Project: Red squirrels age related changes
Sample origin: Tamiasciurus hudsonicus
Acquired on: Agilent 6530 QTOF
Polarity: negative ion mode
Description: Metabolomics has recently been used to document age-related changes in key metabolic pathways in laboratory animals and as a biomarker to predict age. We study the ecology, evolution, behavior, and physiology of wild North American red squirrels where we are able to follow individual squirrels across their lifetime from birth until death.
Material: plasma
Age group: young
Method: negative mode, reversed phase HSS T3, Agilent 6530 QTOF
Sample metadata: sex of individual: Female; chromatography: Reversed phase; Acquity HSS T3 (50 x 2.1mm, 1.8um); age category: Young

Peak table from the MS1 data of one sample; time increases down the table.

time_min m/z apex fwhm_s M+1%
22.39 764.438 1.4e3 6 -
22.39 752.412 1.3e3 4 61
22.39 504.139 1.1e3 4 -
22.39 889.544 1.1e3 4 -
22.39 492.118 9.7e2 4 -
22.39 164.924 9.4e2 5 -
22.39 789.282 8.7e2 9 -
22.39 734.402 8.3e2 5 -
22.40 716.396 2.4e3 4 -
22.40 714.408 1.8e3 3 -
22.40 718.388 1.6e3 6 -
22.40 802.435 1.1e3 4 -
22.40 205.838 9.3e2 3 -
22.40 705.368 8.5e2 7 -
22.41 690.399 3.5e3 3 41
22.41 706.389 2.6e3 6 -
22.41 386.282 1.5e3 3 35
22.41 875.544 1.2e3 8 -
22.41 616.350 9.6e2 3 -
22.41 717.386 9.6e2 6 -
22.42 134.889 2.8e3 5 -
22.42 636.359 2.4e3 3 -
22.42 832.282 9.4e2 3 -
22.43 696.309 2.9e3 2 -
22.43 465.307 2.7e3 3 -
22.43 832.513 2.3e3 3 -
22.43 455.271 2.0e3 3 -
22.43 115.956 9.3e2 28 -
22.43 136.861 8.6e2 4 -
22.43 686.277 8.5e2 2 -
22.43 707.281 8.4e2 5 -
22.43 770.314 2.3e3 4 37
22.43 714.280 1.7e3 4 -
22.43 714.503 1.7e3 12 -
22.43 764.296 1.4e3 4 -
22.43 281.247 1.1e3 3 -
22.43 388.304 9.2e2 2 -
22.43 641.361 8.4e2 7 -
22.44 546.284 2.8e3 3 27
22.44 692.298 2.4e3 5 -
